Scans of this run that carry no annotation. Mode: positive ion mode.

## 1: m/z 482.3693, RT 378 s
89.0605 35
133.0857 23
227.2016 999
228.2055 154
465.3427 114
466.3463 24
482.3687 88

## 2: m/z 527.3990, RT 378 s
89.0609 26
133.0864 28
227.2012 999
228.2049 157
509.3697 154
510.3740 42
527.3978 51

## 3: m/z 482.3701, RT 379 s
89.0606 22
133.0869 21
227.2018 999
228.2042 163
465.3420 127
466.3433 38
482.3681 82

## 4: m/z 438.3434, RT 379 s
89.0594 25
227.2018 999
228.2042 159
421.3176 116
422.3217 23
438.3437 46

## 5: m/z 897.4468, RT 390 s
477.2918 39
537.3199 67
595.3610 48
597.3418 111
657.3617 53
715.4020 45
717.3831 66
777.4076 61
835.4420 54
837.4321 117
838.4297 47
893.4764 47
893.5760 112
894.4510 45
894.5804 60
895.4620 705
895.5764 48
897.4505 999

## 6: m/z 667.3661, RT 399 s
133.0885 52
227.2015 844
228.2040 121
232.1279 55
307.2672 83
325.2733 125
428.2820 61
487.3070 111
547.3217 113
605.3336 51
605.3660 58
607.3451 240
608.3548 72
609.3468 58
663.4479 64
664.3699 70
665.3903 264
667.3678 999

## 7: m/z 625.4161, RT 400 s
89.0611 30
227.2023 515
228.2042 72
243.9401 34
245.9381 40
247.9335 48
254.9282 31
274.9331 33
287.9458 41
290.9241 36
331.9557 45
393.9751 56
475.9955 42
477.9907 51
540.0067 94
558.0123 41
622.0289 999
623.0328 251

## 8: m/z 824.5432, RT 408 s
255.2313 28
256.2351 25
595.3282 21
820.5859 27
824.5435 999

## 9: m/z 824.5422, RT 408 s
255.2339 33
256.2354 24
257.2394 17
595.3290 26
820.5845 23
824.5428 999

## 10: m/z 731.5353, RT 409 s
89.0603 51
133.0868 57
177.1135 23
255.2328 999
256.2365 164
713.5055 66
731.5359 134

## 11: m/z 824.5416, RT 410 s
255.2322 35
256.2352 27
257.2388 16
595.3334 25
820.5876 18
824.5432 999

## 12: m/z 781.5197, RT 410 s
779.5134 999
781.5209 111

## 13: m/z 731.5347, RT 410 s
89.0605 49
133.0866 49
177.1124 29
255.2329 999
256.2365 166
713.5054 93
714.5078 37
731.5352 267

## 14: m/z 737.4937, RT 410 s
735.4873 999
737.4938 102

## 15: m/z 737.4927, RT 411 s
735.4863 999
737.4919 102

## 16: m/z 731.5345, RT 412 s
89.0601 54
133.0867 60
255.2329 999
256.2367 181
713.5024 60
731.5349 162

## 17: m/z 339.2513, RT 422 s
109.1017 49
111.1186 72
268.2999 63
293.2729 46
322.2784 69
337.2427 83
339.2530 999

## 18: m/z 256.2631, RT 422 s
84.0808 9
88.0766 15
95.0846 9
102.0911 9
103.1000 7
109.0975 9
116.1110 8
117.1115 11
172.1708 6
214.2567 7
225.9743 7
237.1880 7
253.7896 5
256.2650 999

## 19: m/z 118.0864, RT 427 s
80.8111 121
118.0869 999

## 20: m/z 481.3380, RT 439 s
89.0605 253
109.1016 50
131.0813 40
133.0872 277
135.1071 53
150.1055 39
175.0974 38
177.1130 132
221.1370 84
222.1401 40
239.1644 38
239.2404 51
240.0618 39
283.2634 999
284.2662 200
285.2733 37
479.3336 247
479.3975 42

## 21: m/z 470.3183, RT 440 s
89.0607 60
109.1022 69
133.0878 171
144.0810 53
147.1212 50
147.8259 58
175.1395 46
177.1092 126
239.2412 114
282.7355 42
283.2635 999
284.2707 162
307.7334 49
351.2021 49
399.2435 55
467.2884 95
468.2717 45
468.3131 42

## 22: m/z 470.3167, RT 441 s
81.0688 30
89.0621 79
111.1151 22
117.0902 28
151.1453 34
173.0818 25
205.1797 21
210.1185 32
221.1330 29
239.2373 67
240.2372 41
283.2633 999
284.2689 146
333.1931 28
351.2426 23
398.2633 28
411.3136 27
470.3145 42

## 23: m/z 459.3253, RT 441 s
80.0589 24
89.0605 228
124.0851 49
133.0872 342
155.1028 33
166.0931 24
177.1157 162
199.1285 37
221.1322 36
239.2384 34
283.2643 999
284.2672 276
285.2696 31
310.3080 24
329.6826 27
340.7058 24
353.2190 24
457.3503 339

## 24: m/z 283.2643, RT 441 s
111.1199 79
182.1539 48
236.8821 48
242.2799 70
242.2994 72
260.8944 37
283.2650 999

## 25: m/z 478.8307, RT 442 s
85.1025 24
88.9696 22
89.0617 174
133.0851 146
177.1126 70
199.1241 72
199.1694 38
221.1414 38
221.2259 40
239.2415 95
270.2044 23
283.2651 999
284.2701 151
285.2687 26
298.1711 37
309.1932 24
353.2126 28
470.3143 33

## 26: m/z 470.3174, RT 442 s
81.0712 37
85.1043 26
89.0612 202
95.0833 67
133.0868 111
137.1344 51
144.0765 39
177.1635 42
221.1561 39
221.2248 27
239.2412 39
283.2650 999
284.2676 249
298.1649 41
351.2025 63
397.2546 45
429.2753 26
470.3216 129

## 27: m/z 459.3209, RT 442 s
87.0458 56
89.0607 201
95.0858 31
109.1017 44
124.0827 27
131.0708 37
133.0869 245
155.1000 29
177.1125 71
221.1348 41
283.2632 999
284.2690 102
285.2704 26
457.3519 43

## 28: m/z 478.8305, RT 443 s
87.0448 37
89.0614 130
95.0848 83
124.0795 57
133.0842 81
161.1220 37
171.1376 44
177.1132 155
188.1086 43
199.1275 68
221.1451 38
239.2390 71
255.2323 226
256.2373 74
283.2632 999
284.2673 244
309.1942 34
470.8379 35

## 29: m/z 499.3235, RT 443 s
95.0903 13
121.0988 22
149.1304 15
166.0922 11
214.2002 13
255.2295 19
256.2359 15
261.2582 36
283.2639 160
284.2677 42
287.1869 11
293.0575 13
321.2774 12
349.6698 13
492.8322 12
496.3060 24
497.3454 25
499.3266 999

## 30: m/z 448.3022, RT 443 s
98.9845 115
99.0794 56
109.1006 59
153.0729 54
166.0864 54
171.1391 49
177.0921 63
188.0785 49
232.1331 73
239.1517 93
239.2321 78
255.2349 201
283.2653 999
284.2686 233
300.2307 52
307.2166 52
369.1476 54
378.2250 66

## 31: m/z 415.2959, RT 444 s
83.0888 106
86.0952 77
89.0608 262
95.0867 210
97.1019 158
109.1041 123
119.0865 203
124.0792 71
133.0858 361
177.1143 102
178.1178 66
198.1215 67
222.1542 67
239.1561 67
265.1746 71
283.2643 999
284.2656 201
355.2816 147

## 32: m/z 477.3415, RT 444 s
87.0387 59
98.9862 78
99.0794 102
111.0634 54
152.1227 63
153.0685 54
177.1628 57
232.1331 76
243.1524 83
255.1915 56
255.2353 999
256.2392 226
283.2299 85
283.2625 533
283.3238 75
284.2637 142
418.7546 78
474.3274 75

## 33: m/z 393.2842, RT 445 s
89.0193 89
89.0610 147
93.0685 71
131.0685 66
133.0873 174
148.0057 92
161.0708 84
177.1126 139
227.2014 126
239.2318 66
283.2661 999
284.2650 95
316.1178 74
348.2833 89
353.2834 95
375.3343 74
390.3117 79
391.2476 66

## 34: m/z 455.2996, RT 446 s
85.0275 72
97.1099 67
98.9860 94
137.0614 74
137.1345 74
145.1027 58
149.1320 103
174.1104 55
199.1677 58
236.1572 70
266.1270 62
275.2038 79
283.2621 72
284.2789 72
302.2823 62
328.2566 70
396.2314 84
455.3039 999

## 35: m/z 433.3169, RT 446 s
89.0629 74
98.9854 439
126.1394 69
129.0890 49
133.0828 38
139.1032 67
171.1427 42
174.0702 67
190.9096 42
191.8956 60
196.9747 44
255.2327 999
256.1967 40
256.2378 165
283.2624 67
284.2678 44
288.0661 38
426.3505 58

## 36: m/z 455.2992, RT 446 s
85.0308 50
89.0603 91
98.9862 91
111.1199 63
168.0794 61
171.1414 54
199.0350 50
199.1693 85
275.2362 52
283.2544 52
314.0645 76
333.2734 52
353.2349 65
395.2505 54
452.3310 65
453.2114 63
453.3025 102
455.2996 999

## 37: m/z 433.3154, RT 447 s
83.0896 121
98.9835 568
117.0754 74
123.1184 121
221.0621 64
255.1763 71
255.2323 999
256.2373 244
266.2846 59
267.1733 108
283.2599 76
300.1071 89
301.1022 89
355.2939 59
373.7299 98
415.3536 52
420.2776 86
430.3757 54

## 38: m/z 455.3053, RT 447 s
79.0547 806
95.0171 677
145.0676 806
147.1090 838
163.1461 966
188.0627 935
213.1532 806
221.1420 999
282.2720 548
283.2577 677
317.0347 966
352.3681 773
363.7240 806
421.1487 709
436.3180 806
439.2906 548
450.5214 548
452.5326 709

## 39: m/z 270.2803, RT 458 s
85.1013 87
88.0761 35
151.1470 39
270.2809 999

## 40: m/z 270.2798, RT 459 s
85.1065 44
97.1001 26
111.1243 22
131.9511 22
133.1014 20
149.1705 22
230.1399 24
270.2806 999

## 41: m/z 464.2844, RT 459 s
83.0848 67
89.0619 62
117.0942 62
126.0243 198
159.1123 58
191.1304 55
201.1629 147
208.0591 60
215.1700 57
229.1641 58
243.1729 58
297.2782 129
319.2481 71
339.2643 71
351.1945 94
405.3058 55
418.1831 58
464.2840 999

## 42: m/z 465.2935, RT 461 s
89.0614 547
125.0955 725
126.0222 657
135.1121 575
137.1014 698
177.1111 575
184.1527 520
201.1640 506
208.0678 999
215.1794 615
223.0637 752
225.1667 561
300.1393 602
311.3007 807
386.2279 575
401.2998 561
405.2914 903
405.3491 506

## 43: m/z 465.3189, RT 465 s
98.9795 104
109.0999 104
123.1195 96
126.0222 246
135.1160 72
180.0345 83
188.1541 96
208.0614 127
227.2080 114
243.1778 75
271.1495 83
289.1603 91
297.2667 85
339.2701 163
345.2751 122
435.7827 88
463.4103 75
465.3161 999

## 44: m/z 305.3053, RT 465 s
80.0506 736
81.0548 47
81.0697 42
85.1029 44
87.0463 39
160.9898 50
216.1881 32
260.7654 42
273.7161 47
305.3038 999

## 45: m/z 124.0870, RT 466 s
124.0378 116
124.0867 999

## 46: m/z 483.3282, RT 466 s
79.0551 30
86.0629 32
87.0444 53
97.0661 37
97.1013 35
117.0353 30
133.0846 26
157.9921 30
168.0808 28
173.0735 27
202.1450 32
209.0496 30
232.1331 24
464.2888 59
480.8018 25
480.9680 24
481.3521 999
483.3322 219

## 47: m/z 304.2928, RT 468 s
80.0515 999
96.0461 111
146.1029 75
178.8542 86
185.1190 53
212.0561 67
244.1631 53
260.0450 128
302.2786 78

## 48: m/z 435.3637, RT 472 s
87.0478 74
98.9841 999
133.0993 57
150.0672 38
152.0838 70
161.1287 72
195.9863 49
197.0174 108
206.1262 53
283.2589 45
284.2661 38
316.3090 55
333.2995 49
353.0499 51
414.3469 51
415.3381 42
416.3560 42
433.2993 131

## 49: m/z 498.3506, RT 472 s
87.0470 44
89.0606 241
90.0624 36
102.0698 47
131.0691 37
133.0866 253
171.1366 34
177.1120 96
221.1467 53
249.2579 29
265.1702 45
267.2659 29
311.2947 999
312.2973 331
495.3176 100
495.8246 55
496.3426 46
498.3469 90

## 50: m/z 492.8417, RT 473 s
85.1027 66
87.0449 79
89.0601 153
95.0847 40
133.0872 248
171.1398 71
175.1011 34
177.1111 171
199.1279 44
221.1431 32
227.2014 98
265.1674 22
297.2780 122
298.2852 23
311.2941 999
312.2996 168
490.3131 22
490.4222 27

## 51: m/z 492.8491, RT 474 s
85.1015 25
87.0436 43
89.0596 197
98.9790 21
123.1144 22
133.0853 191
171.1360 32
175.0972 30
177.1105 83
199.1266 31
243.1524 22
265.1659 23
283.1778 26
297.2806 84
311.2960 999
312.2991 140
313.2979 42
431.9118 22

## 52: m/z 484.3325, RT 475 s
89.0617 72
109.1052 30
133.0860 117
166.0914 75
232.1331 33
254.1436 28
267.2755 39
311.2965 999
312.2987 195
313.3056 26
314.3106 23
339.2717 28
351.2060 49
463.2641 31
464.2828 37
481.2670 26
481.3570 23
482.3501 21

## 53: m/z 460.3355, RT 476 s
89.0598 165
123.1192 58
133.0850 153
138.1405 65
166.0898 60
171.1352 131
177.1096 116
210.1135 61
232.1319 95
239.1490 95
262.1956 50
267.2622 102
290.1082 63
311.2937 999
312.3003 126
339.2697 52
437.2383 74
458.3120 56

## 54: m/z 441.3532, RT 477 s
97.1008 188
130.0632 282
133.0891 273
171.1330 171
179.1753 239
207.2149 188
211.2121 162
267.2751 196
278.2803 154
279.0465 188
285.1463 205
311.2958 999
312.3021 333
426.3480 171
438.5068 342
439.2436 171
439.3286 188
439.5163 410

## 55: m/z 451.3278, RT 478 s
80.0566 51
89.0610 235
111.0858 55
124.0810 55
131.0735 153
133.0848 207
146.0943 46
177.1140 193
178.1122 51
196.9605 60
227.2060 69
249.2655 62
267.2674 80
309.1932 47
311.2314 47
311.2953 999
312.2968 230
448.7992 106

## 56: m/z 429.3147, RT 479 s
85.0294 40
87.0457 40
89.0607 341
133.0881 351
134.0843 41
151.0736 53
155.0990 87
169.2001 81
171.1307 56
177.1126 129
227.2029 122
235.1578 49
268.2784 41
296.1792 58
310.1691 102
311.2967 999
312.3001 84
313.3074 54

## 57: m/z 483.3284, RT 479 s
117.0920 105
133.0865 56
147.0805 63
153.1256 80
163.1462 68
174.1576 66
189.1635 58
194.1223 58
201.1628 85
215.1768 92
221.1382 70
231.1947 114
261.1752 75
267.2645 97
311.2933 119
312.3116 87
464.2841 117
483.3341 999

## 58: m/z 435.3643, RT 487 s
98.9844 999
123.1214 50
149.1339 85
166.1014 54
207.0835 54
229.1941 67
267.0758 70
283.2253 56
283.2642 50
284.2634 54
290.2162 65
299.0616 50
317.3134 52
320.8763 81
325.1163 79
348.7479 65
417.3378 50
433.3899 47

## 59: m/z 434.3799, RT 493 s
98.9843 415
107.0936 25
116.9948 35
119.0878 27
131.0328 21
182.9991 34
185.1088 34
198.9870 27
213.0146 22
227.1987 27
229.0020 23
311.2948 999
312.3025 181
417.3572 54
417.8641 20
418.3582 35
434.3828 41

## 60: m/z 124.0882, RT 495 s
83.0571 69
124.0868 999

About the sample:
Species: Homo sapiens
MS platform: maXis impact HD
Extract: 90% ethanol-water
Material: stool (fecal swab)
Method: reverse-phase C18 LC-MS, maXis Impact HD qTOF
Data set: American Gut Phase 1 - Metabolomics
